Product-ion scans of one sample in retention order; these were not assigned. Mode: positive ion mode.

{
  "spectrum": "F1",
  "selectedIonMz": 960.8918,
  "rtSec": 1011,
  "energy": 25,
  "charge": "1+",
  "mz": [102.1278],
  "I": [100]
}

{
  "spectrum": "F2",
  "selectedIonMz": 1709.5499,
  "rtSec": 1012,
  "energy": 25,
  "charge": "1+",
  "mz": [81.0702, 83.0859, 95.0857, 97.1013, 109.1012, 239.2361, 265.2516, 551.5019, 552.5052, 577.5170, 578.5204, 603.5332, 604.5368],
  "I": [4, 3, 5, 3, 3, 4, 6, 20, 9, 100, 52, 35, 19]
}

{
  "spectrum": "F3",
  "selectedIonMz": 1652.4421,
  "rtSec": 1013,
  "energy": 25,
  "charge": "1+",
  "mz": [91.0576, 149.0444, 167.0549, 168.0552, 169.0517, 221.0836, 225.0422, 226.0429, 227.0408, 239.0942, 240.0949, 241.0917, 242.0928, 285.0081, 286.0089, 287.0055, 295.1017, 299.0608, 300.0613, 301.0584, 302.0590, 355.0688, 356.0693, 357.0670, 358.0668, 359.0257, 360.0269, 361.0252, 362.0254, 415.0353, 416.0361, 417.0336, 429.0874, 430.0884, 431.0857, 432.0857],
  "I": [32, 14, 54, 11, 11, 19, 54, 21, 17, 100, 41, 36, 9, 14, 7, 7, 11, 78, 40, 44, 12, 49, 34, 42, 16, 41, 25, 31, 12, 9, 9, 11, 18, 16, 18, 11]
}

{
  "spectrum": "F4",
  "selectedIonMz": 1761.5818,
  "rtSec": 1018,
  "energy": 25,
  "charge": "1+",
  "mz": [81.0703, 83.0859, 95.0858, 97.1015, 109.1013, 121.1011, 123.1168, 135.1167, 263.2363, 265.2518, 339.2885, 575.5025, 577.5176, 579.5330, 601.5184, 603.5333, 605.5490, 629.5494, 631.5653],
  "I": [5, 3, 6, 3, 4, 3, 2, 3, 2, 7, 3, 13, 49, 8, 23, 100, 21, 9, 2]
}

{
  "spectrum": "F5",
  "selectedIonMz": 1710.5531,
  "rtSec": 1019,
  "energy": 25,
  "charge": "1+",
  "mz": [81.0703, 83.0859, 85.1016, 95.0858, 97.1014, 109.1013, 123.1168, 239.2363, 265.2520, 551.5023, 552.5059, 575.5025, 576.5055, 577.5175, 578.5211, 579.5330, 580.5364, 603.5338, 604.5372, 605.5488],
  "I": [5, 4, 2, 6, 3, 5, 3, 4, 6, 25, 12, 12, 7, 100, 52, 10, 5, 39, 23, 3]
}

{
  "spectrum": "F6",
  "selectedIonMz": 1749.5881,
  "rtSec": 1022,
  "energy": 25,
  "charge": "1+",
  "mz": [81.0703, 83.0859, 95.0858, 97.1014, 109.1013, 111.1170, 121.1012, 123.1168, 135.1166, 239.2361, 263.2363, 265.2520, 551.5019, 565.5184, 575.5024, 576.5056, 577.5176, 578.5214, 579.5332, 580.5369, 589.5180, 590.5223, 591.5337, 592.5371, 593.5491, 594.5534, 601.5184, 602.5211, 603.5335, 604.5369, 605.5490, 606.5524, 617.5496, 618.5526, 619.5647, 620.5684],
  "I": [11, 9, 15, 7, 9, 4, 6, 6, 6, 4, 5, 11, 5, 7, 30, 16, 94, 45, 15, 7, 10, 6, 54, 28, 14, 8, 14, 8, 100, 53, 14, 7, 30, 18, 7, 4]
}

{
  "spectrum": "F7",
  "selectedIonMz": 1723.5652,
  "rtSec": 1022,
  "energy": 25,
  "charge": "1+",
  "mz": [81.0703, 91.0577, 95.0858, 149.0447, 167.0551, 221.0838, 225.0424, 226.0432, 239.0944, 240.0951, 241.0918, 265.2522, 285.0089, 295.1025, 299.0609, 300.0616, 301.0589, 355.0691, 356.0698, 357.0669, 359.0275, 360.0278, 361.0258, 415.0359, 429.0880, 430.0881, 431.0870, 551.5024, 565.5179, 575.5023, 577.5176, 579.5331, 591.5336, 593.5489, 603.5339, 617.5494],
  "I": [6, 19, 8, 8, 35, 13, 42, 10, 77, 20, 8, 7, 12, 9, 64, 22, 12, 47, 21, 12, 37, 15, 9, 10, 18, 9, 6, 17, 19, 19, 100, 12, 43, 9, 48, 12]
}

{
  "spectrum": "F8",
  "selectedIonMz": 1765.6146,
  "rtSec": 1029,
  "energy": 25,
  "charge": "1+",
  "mz": [81.0703, 83.0859, 85.1016, 95.0858, 97.1014, 109.1013, 111.1169, 121.1011, 123.1167, 135.1166, 239.2367, 247.2417, 265.2519, 267.2675, 577.5177, 578.5214, 579.5333, 580.5368, 603.5339, 604.5374, 605.5488, 606.5524, 607.5641, 631.5649, 632.5685],
  "I": [5, 5, 3, 8, 5, 6, 3, 2, 3, 3, 2, 2, 8, 3, 40, 19, 28, 14, 42, 23, 100, 55, 2, 8, 5]
}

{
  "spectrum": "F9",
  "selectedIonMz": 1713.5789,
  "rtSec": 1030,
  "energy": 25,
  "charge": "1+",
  "mz": [81.0703, 83.0859, 85.1016, 95.0858, 97.1014, 109.1013, 123.1168, 239.2364, 265.2518, 267.2675, 551.5023, 577.5177, 578.5211, 579.5329, 605.5490],
  "I": [3, 3, 2, 5, 3, 3, 2, 5, 3, 2, 35, 49, 3, 100, 45]
}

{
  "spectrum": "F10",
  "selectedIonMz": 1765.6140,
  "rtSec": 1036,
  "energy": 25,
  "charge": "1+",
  "mz": [81.0703, 83.0859, 85.1014, 95.0858, 97.1014, 109.1013, 111.1169, 121.1012, 123.1168, 135.1168, 265.2520, 575.5013, 576.5121, 577.5176, 578.5208, 579.5331, 603.5338, 604.5371, 605.5490, 606.5525, 607.5634, 619.5659, 620.5672, 631.5650],
  "I": [5, 4, 2, 7, 5, 5, 2, 2, 3, 2, 6, 4, 2, 49, 6, 34, 53, 10, 100, 6, 9, 4, 3, 12]
}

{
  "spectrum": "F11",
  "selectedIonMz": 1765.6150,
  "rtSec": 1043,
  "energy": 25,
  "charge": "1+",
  "mz": [81.0704, 83.0860, 85.1014, 95.0858, 97.1017, 109.1014, 111.1172, 121.1009, 123.1170, 135.1167, 137.1324, 239.2363, 265.2519, 267.2679, 513.2446, 551.5031, 575.5033, 576.5071, 577.5173, 578.5212, 579.5324, 580.5367, 601.5176, 602.5197, 603.5335, 604.5366, 605.5497, 606.5533, 607.5647, 608.5679, 631.5638, 632.5634, 633.5801, 634.5872, 877.7231, 911.8048],
  "I": [14, 11, 7, 17, 10, 12, 6, 5, 8, 6, 5, 5, 12, 6, 5, 8, 39, 23, 96, 52, 52, 27, 7, 8, 80, 38, 100, 57, 46, 25, 10, 4, 28, 17, 23, 7]
}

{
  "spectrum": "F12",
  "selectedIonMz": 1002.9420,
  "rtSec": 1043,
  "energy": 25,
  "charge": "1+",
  "mz": [88.1124, 102.1280],
  "I": [100, 5]
}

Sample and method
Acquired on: Thermo Q Exactive Plus Orbitrap
This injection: run type: pooled QC; method: positive mode, reversed phase C18; material: Liver; chromatography: Reversed phase; ACQUITY UPLC CSH C18 (100 x 2.1mm,1.7um)
Title: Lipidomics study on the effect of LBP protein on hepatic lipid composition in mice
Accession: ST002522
